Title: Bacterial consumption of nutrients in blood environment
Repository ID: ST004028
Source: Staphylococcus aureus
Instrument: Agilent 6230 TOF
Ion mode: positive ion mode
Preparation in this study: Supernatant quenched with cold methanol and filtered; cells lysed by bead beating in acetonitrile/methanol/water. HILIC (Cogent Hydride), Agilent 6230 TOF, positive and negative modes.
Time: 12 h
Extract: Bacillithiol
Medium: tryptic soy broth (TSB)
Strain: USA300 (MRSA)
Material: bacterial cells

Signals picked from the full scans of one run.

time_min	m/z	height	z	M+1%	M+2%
0.22	449.256	6.5e3	-	-	-
0.22	397.222	6.0e3	-	-	-
0.24	280.174	8.7e3	-	-	-
0.26	167.097	6.7e3	-	-	-
0.27	319.243	6.0e3	-	-	-
0.32	341.257	1.0e4	-	-	-
0.36	458.376	7.8e3	-	-	-
0.36	524.386	5.8e3	-	-	-
0.37	167.101	6.2e3	-	-	-
0.41	195.126	9.0e3	-	-	-
0.42	181.109	9.5e3	-	-	-
0.44	372.249	5.8e3	-	-	-
0.46	280.175	8.4e3	-	-	-
0.46	355.234	8.1e3	-	-	-
0.46	307.171	5.9e3	-	-	-
0.49	515.417	6.0e3	-	-	-
0.51	458.374	7.2e3	-	-	-
0.54	136.127	8.2e3	-	-	-
0.56	497.232	8.9e3	-	-	-
0.56	164.136	6.0e3	-	-	-
0.57	313.234	6.9e3	-	-	-
0.61	280.171	9.8e3	-	-	-
0.61	451.312	6.7e3	-	-	-
0.61	419.313	6.5e3	-	-	-
0.61	271.135	6.2e3	-	-	-
0.64	297.290	9.2e3	-	-	-
0.64	524.383	6.7e3	-	-	-
0.66	166.107	6.0e3	-	-	-
0.66	319.248	5.8e3	-	-	-
0.67	200.194	7.3e3	-	-	-
0.69	532.429	9.9e3	-	-	-
0.69	167.097	7.7e3	-	-	-
0.69	466.362	7.4e3	-	-	-
0.69	425.210	7.2e3	-	-	-
0.69	593.574	7.0e3	-	-	-
0.69	273.175	6.1e3	-	-	-
0.71	381.225	8.7e3	-	-	-
0.77	377.207	1.0e4	-	-	-
0.77	467.239	8.5e3	-	-	-
0.77	271.138	6.3e3	-	-	-
0.79	167.101	6.3e3	-	-	-
0.81	403.226	8.3e3	-	-	-
0.81	363.306	7.5e3	-	-	-
0.81	426.208	6.4e3	-	-	-
0.82	91.075	6.0e3	-	-	-
0.84	668.393	1.7e4	-	-	-
0.84	520.348	1.1e4	-	-	-
0.84	542.258	5.9e3	-	-	-
0.86	604.453	5.1e4	1	44	-
0.86	476.315	4.1e4	-	-	-
0.86	516.325	2.1e4	-	-	-
0.86	598.381	2.0e4	1	49	-
0.86	576.418	2.0e4	-	-	-
0.86	812.633	1.6e4	1	56	-
0.86	497.278	1.6e4	-	-	-
0.86	538.321	1.5e4	-	-	-
0.86	632.447	1.5e4	1	52	-
0.86	537.389	1.5e4	1	45	-
0.86	756.571	1.3e4	1	60	-
0.86	555.327	1.2e4	-	-	-
0.86	517.350	1.2e4	-	-	-
0.86	823.422	1.0e4	1	57	-
0.86	595.352	9.5e3	-	-	-
0.86	507.343	6.8e3	-	-	-
0.86	451.312	6.7e3	-	-	-
0.86	550.337	6.4e3	-	-	-
0.87	487.305	3.8e4	1	33	-
0.87	548.369	3.7e4	1	35	-
0.87	961.586	3.6e4	1	68	23
0.87	616.455	1.8e4	1	46	-
0.87	607.350	1.2e4	-	-	-
0.87	610.379	1.1e4	-	-	-
0.87	509.284	1.0e4	-	-	-
0.87	556.291	9.7e3	-	-	-
0.87	519.266	9.5e3	-	-	-
0.87	824.632	9.3e3	1	65	-
0.87	561.398	9.2e3	-	-	-
0.87	768.568	8.6e3	-	-	-
0.87	973.583	8.2e3	-	-	-
0.87	644.459	7.0e3	-	-	-
0.87	589.423	6.5e3	-	-	-
0.89	560.399	1.3e4	-	-	-
0.89	588.424	1.0e4	-	-	-
0.89	64.076	8.0e3	-	-	-
0.91	488.368	5.9e3	-	-	-
0.92	151.129	9.8e3	-	-	-
0.92	341.255	8.7e3	-	-	-
0.92	363.311	8.4e3	-	-	-
0.92	403.223	6.8e3	-	-	-
0.97	696.486	4.6e4	1	49	-
0.97	754.383	4.6e4	1	56	-
0.97	670.471	4.0e4	1	51	-
0.97	696.350	3.6e4	-	-	-
0.97	695.352	3.6e4	-	-	-
0.97	679.457	3.1e4	-	-	-
0.97	697.363	2.8e4	-	-	-
0.97	671.387	2.4e4	-	-	-
0.97	935.513	2.4e4	-	-	-
0.97	653.444	2.2e4	-	-	-
0.97	702.218	2.1e4	1	70	-
0.97	628.200	2.0e4	-	-	-
0.97	700.320	1.6e4	-	-	-
0.97	674.315	1.2e4	-	-	-
0.97	694.475	1.0e4	-	-	-
0.99	690.324	4.2e4	-	-	-
0.99	371.109	3.7e4	-	-	-
0.99	519.146	3.0e4	-	-	-
0.99	590.435	2.8e4	-	-	-
0.99	701.441	2.1e4	-	-	-
0.99	593.406	2.1e4	-	-	-
0.99	675.427	2.0e4	-	-	-
0.99	632.283	1.7e4	-	-	-
1.01	473.329	4.2e4	-	-	-
1.01	506.347	4.1e4	-	-	-
1.01	698.500	3.5e4	-	-	-
1.01	1098.697	2.6e4	-	-	-
1.01	445.127	2.0e4	-	-	-
1.01	703.461	1.7e4	-	-	-
1.01	858.488	1.6e4	-	-	-
1.02	279.310	3.9e4	-	-	-
1.02	358.341	3.5e4	-	-	-
1.02	441.329	2.4e4	-	-	-
1.02	586.444	2.4e4	-	-	-
1.02	694.495	1.9e4	-	-	-
1.02	1011.583	1.4e4	-	-	-
1.02	485.280	1.0e4	-	-	-
1.04	439.313	4.5e4	-	-	-
1.04	363.218	4.0e4	-	-	-
1.04	457.287	3.2e4	-	-	-
1.04	259.200	2.7e4	-	-	-
1.04	856.567	2.6e4	1	66	-
1.04	708.511	2.2e4	-	-	-
1.04	309.253	2.2e4	-	-	-
1.04	404.349	2.1e4	-	-	-
1.04	435.331	1.9e4	-	-	-
1.04	368.394	1.8e4	-	-	-
1.04	329.304	1.8e4	-	-	-
1.04	320.231	1.7e4	-	-	-
1.04	820.462	1.4e4	-	-	-
1.04	695.488	1.4e4	-	-	-
1.04	746.508	1.1e4	-	-	-
1.06	81.069	4.0e4	-	-	-
1.06	820.598	3.0e4	1	63	-
1.06	249.193	2.4e4	-	-	-
1.06	974.758	1.5e4	-	-	-
1.06	735.511	1.3e4	-	-	-
1.07	227.205	4.7e4	-	-	-
1.07	239.168	4.5e4	-	-	-
1.07	520.417	4.1e4	1	35	-
1.07	419.312	3.1e4	-	-	-
1.07	277.191	2.8e4	-	-	-
1.07	661.157	2.6e4	-	-	-
1.07	417.325	2.2e4	-	-	-
1.07	679.438	2.1e4	-	-	-
1.07	848.661	1.5e4	-	-	-
1.07	281.256	1.5e4	-	-	-
1.07	149.026	1.5e4	-	-	-
1.07	421.245	1.3e4	-	-	-
1.09	284.300	4.0e4	-	-	-
1.09	786.535	3.3e4	1	64	-
1.09	256.268	3.0e4	-	-	-
1.09	354.344	2.8e4	-	-	-
1.09	342.343	2.6e4	-	-	-
1.09	639.175	2.6e4	-	-	-
1.09	280.268	2.0e4	-	-	-
1.09	352.334	2.0e4	-	-	-
1.09	499.346	1.3e4	-	-	-
1.09	325.326	1.3e4	-	-	-
1.11	495.242	5.1e4	1	34	-
1.11	458.263	4.3e4	-	-	-
1.11	197.191	3.8e4	-	-	-
1.11	728.473	3.5e4	-	-	-
1.11	413.329	2.9e4	-	-	-
1.11	282.152	2.8e4	-	-	-
1.11	314.310	2.7e4	-	-	-
1.11	400.312	2.5e4	-	-	-
1.11	478.228	2.3e4	-	-	-
1.11	241.218	2.0e4	-	-	-
1.11	497.257	1.9e4	-	-	-
1.11	341.354	1.8e4	-	-	-
1.11	243.233	1.6e4	-	-	-
1.11	689.512	1.5e4	-	-	-
1.11	312.330	1.4e4	-	-	-
1.11	747.549	1.3e4	-	-	-
1.11	806.595	1.0e4	-	-	-
1.12	213.153	4.2e4	-	-	-
1.12	380.344	3.3e4	-	-	-
1.12	322.302	3.0e4	-	-	-
1.12	474.272	2.9e4	-	-	-
1.12	446.263	2.8e4	-	-	-
1.12	405.266	2.6e4	-	-	-
1.12	123.116	2.3e4	-	-	-
1.12	457.348	2.1e4	-	-	-
1.12	137.133	1.6e4	-	-	-
1.12	235.157	1.5e4	-	-	-
1.14	155.109	5.0e4	-	-	-
1.14	169.160	4.8e4	-	-	-
1.14	469.119	4.8e4	-	-	-
1.14	763.522	4.7e4	-	-	-
1.14	453.327	3.8e4	-	-	-
1.14	201.151	3.5e4	-	-	-
1.14	185.119	3.3e4	-	-	-
1.14	195.176	3.2e4	-	-	-
1.14	738.548	2.7e4	-	-	-
1.14	215.172	2.5e4	-	-	-
1.14	579.369	2.3e4	-	-	-
1.14	165.149	2.2e4	-	-	-
1.14	151.130	1.5e4	-	-	-
1.16	407.342	4.6e4	-	-	-
1.16	487.364	4.4e4	-	-	-
1.16	340.234	4.1e4	-	-	-
1.16	185.157	3.8e4	-	-	-
1.16	449.292	3.7e4	-	-	-
1.16	155.143	3.4e4	-	-	-
1.16	193.160	3.2e4	-	-	-
1.16	209.108	3.0e4	-	-	-
1.16	169.122	2.6e4	-	-	-
1.16	157.127	2.5e4	-	-	-
1.16	465.381	1.7e4	-	-	-
1.16	129.056	1.5e4	-	-	-
1.16	300.205	1.3e4	-	-	-
1.16	458.374	1.2e4	-	-	-
1.17	328.291	4.8e4	1	28	-
1.17	125.095	4.1e4	-	-	-
1.17	493.320	4.1e4	-	-	-
1.17	141.092	3.9e4	-	-	-
1.17	1061.491	3.9e4	1	61	77
1.17	354.234	3.7e4	-	-	-
1.17	1005.434	2.3e4	1	63	83
1.17	482.406	2.1e4	-	-	-
1.17	103.091	2.0e4	-	-	-
1.17	74.061	1.9e4	-	-	-
1.17	179.165	1.8e4	-	-	-
1.17	448.260	1.7e4	-	-	-
1.17	1117.553	1.4e4	-	-	-
1.17	93.091	1.4e4	-	-	-
1.17	1119.554	1.1e4	-	-	-
1.19	461.282	5.1e4	1	29	-
1.19	141.128	5.0e4	-	-	-
1.19	73.065	4.8e4	-	-	-
1.19	131.108	4.8e4	-	-	-
1.19	107.106	4.3e4	-	-	-
1.19	468.395	4.1e4	-	-	-
1.19	384.162	4.0e4	-	-	-
1.19	557.170	3.9e4	-	-	-
1.19	451.368	3.1e4	-	-	-
1.19	57.070	3.0e4	-	-	-
1.19	184.171	2.7e4	-	-	-
1.19	98.096	2.7e4	-	-	-
1.19	531.391	2.6e4	-	-	-
1.19	369.252	2.6e4	-	-	-
1.19	202.181	2.2e4	-	-	-
1.19	519.330	2.1e4	1	55	-
1.19	55.029	1.7e4	-	-	-
1.19	440.220	1.7e4	-	-	-
1.19	202.219	1.7e4	-	-	-
1.19	110.061	1.5e4	-	-	-
1.19	415.050	1.5e4	-	-	-
1.19	711.097	1.3e4	-	-	-
1.19	306.170	1.2e4	-	-	-
1.19	256.054	1.1e4	-	-	-
1.19	417.048	1.1e4	-	-	-
1.19	713.095	1.1e4	-	-	-
1.21	516.251	4.3e4	1	43	-
1.21	155.051	3.5e4	-	-	-
1.21	114.092	3.3e4	-	-	-
1.21	160.096	2.6e4	-	-	-
1.21	559.522	2.3e4	-	-	-
1.21	263.190	2.2e4	-	-	-
1.21	98.984	2.1e4	-	-	-
1.21	312.237	2.0e4	-	-	-
1.21	406.331	1.9e4	-	-	-
1.21	435.216	1.8e4	-	-	-
1.21	149.123	1.7e4	-	-	-
1.21	312.120	1.5e4	-	-	-
1.21	71.050	1.3e4	-	-	-
1.21	393.218	1.2e4	-	-	-
1.21	381.222	1.1e4	-	-	-
1.22	532.394	3.7e4	-	-	-
1.22	128.111	3.6e4	-	-	-
1.22	116.069	2.5e4	-	-	-
1.22	526.435	1.9e4	-	-	-
1.22	575.414	1.7e4	-	-	-
1.22	188.200	1.6e4	-	-	-
1.22	565.369	1.0e4	-	-	-
1.24	512.422	4.9e4	1	30	-
1.24	246.099	3.0e4	-	-	-
1.24	384.353	2.9e4	-	-	-
1.24	570.460	2.1e4	-	-	-
1.24	264.197	1.1e4	-	-	-
1.26	887.570	5.0e4	1	55	-
1.26	576.416	4.6e4	-	-	-
1.26	299.265	3.9e4	-	-	-
1.26	561.403	3.8e4	-	-	-
1.26	421.270	3.4e4	-	-	-
1.26	394.359	2.9e4	-	-	-
1.26	197.120	2.9e4	-	-	-
1.26	228.095	2.6e4	-	-	-
1.26	614.485	2.3e4	-	-	-
1.26	551.508	2.2e4	-	-	-
1.26	262.180	2.0e4	-	-	-
1.26	263.111	2.0e4	-	-	-
1.26	476.331	1.9e4	-	-	-
1.26	485.268	1.9e4	-	-	-
1.26	317.145	1.8e4	-	-	-
1.26	152.073	1.6e4	-	-	-
1.26	168.140	1.6e4	-	-	-
1.26	430.248	1.5e4	-	-	-
1.26	380.344	1.1e4	-	-	-
1.26	964.470	1.0e4	-	-	-
1.26	339.213	9.5e3	-	-	-
1.27	216.093	4.7e4	-	-	-
1.27	206.072	3.2e4	-	-	-
1.27	238.075	2.5e4	-	-	-
1.27	99.081	1.9e4	-	-	-
1.27	717.349	1.8e4	-	-	-
1.27	388.253	1.8e4	-	-	-
1.27	336.324	8.6e3	-	-	-
1.29	190.076	4.8e4	-	-	-
1.29	116.106	4.2e4	-	-	-
1.29	114.094	3.9e4	-	-	-
1.29	176.058	3.4e4	-	-	-
1.29	112.039	3.0e4	-	-	-
1.29	280.101	3.0e4	-	-	-
1.29	271.157	2.9e4	-	-	-
1.29	104.072	1.8e4	-	-	-
1.29	132.135	1.7e4	-	-	-
1.29	350.154	1.5e4	-	-	-
1.29	217.112	1.4e4	-	-	-
1.29	200.098	1.4e4	-	-	-
1.29	85.077	1.3e4	-	-	-
1.31	188.180	3.7e4	-	-	-
1.31	55.054	3.6e4	-	-	-
1.31	324.121	3.4e4	-	-	-
1.31	162.149	3.2e4	-	-	-
1.31	189.188	3.0e4	-	-	-
1.31	370.228	2.2e4	-	-	-
1.31	302.131	1.9e4	-	-	-
1.31	286.099	1.8e4	-	-	-
1.31	271.099	1.7e4	-	-	-
1.31	256.082	1.6e4	-	-	-
1.31	83.085	1.3e4	-	-	-
1.31	391.275	1.2e4	-	-	-
1.31	1007.430	1.1e4	-	-	-
1.32	152.145	4.2e4	-	-	-
1.32	175.171	3.3e4	-	-	-
1.32	115.118	2.7e4	-	-	-
1.32	173.098	2.4e4	-	-	-
1.32	809.583	1.6e4	1	60	-
1.32	537.398	1.4e4	-	-	-
1.32	270.113	8.1e3	-	-	-
1.32	820.540	8.0e3	-	-	-
1.32	217.188	7.5e3	-	-	-
1.32	327.272	6.6e3	-	-	-
1.32	719.358	6.5e3	-	-	-
1.34	149.121	2.5e4	-	-	-
1.34	750.408	1.9e4	1	62	66
1.34	1000.786	1.7e4	1	67	-
1.34	944.717	1.4e4	1	64	-
1.34	120.049	1.1e4	-	-	-
1.34	274.174	1.1e4	-	-	-
1.34	767.566	8.2e3	-	-	-
1.34	62.051	7.8e3	-	-	-
1.34	532.423	6.3e3	-	-	-
1.34	104.034	6.1e3	-	-	-
1.34	787.545	5.8e3	-	-	-
1.36	520.346	8.0e3	-	-	-
1.36	924.014	6.7e3	-	-	-
1.41	295.221	5.8e3	-	-	-
1.44	515.245	9.5e3	-	-	-
1.44	518.349	9.4e3	-	-	-
1.44	340.345	9.2e3	-	-	-
1.44	731.358	5.7e3	-	-	-
1.46	963.518	2.1e4	-	-	-
1.46	479.247	1.6e4	-	-	-
1.46	448.276	1.4e4	-	-	-
1.46	941.536	1.3e4	-	-	-
1.46	517.357	7.3e3	-	-	-
1.47	297.066	4.1e4	-	-	-
1.47	457.263	3.6e4	1	27	-
1.47	485.287	3.1e4	-	-	-
1.47	499.310	3.1e4	1	30	-
1.47	565.567	2.9e4	-	-	-
1.47	535.307	2.8e4	-	-	-
1.47	439.253	1.8e4	-	-	-
1.47	350.148	1.7e4	-	-	-
1.47	385.353	1.5e4	-	-	-
1.47	481.298	1.5e4	-	-	-
1.47	249.115	1.4e4	-	-	-
1.47	377.332	1.3e4	-	-	-
1.47	244.194	8.6e3	-	-	-
1.47	593.572	8.4e3	-	-	-
1.47	200.060	7.6e3	-	-	-
1.47	519.357	5.9e3	-	-	-
1.49	896.630	3.7e4	1	54	-
1.49	495.312	3.3e4	1	30	-
1.49	438.384	2.2e4	1	39	-
1.49	399.255	2.1e4	-	-	-
1.49	527.341	2.0e4	-	-	-
1.49	536.304	1.2e4	-	-	-
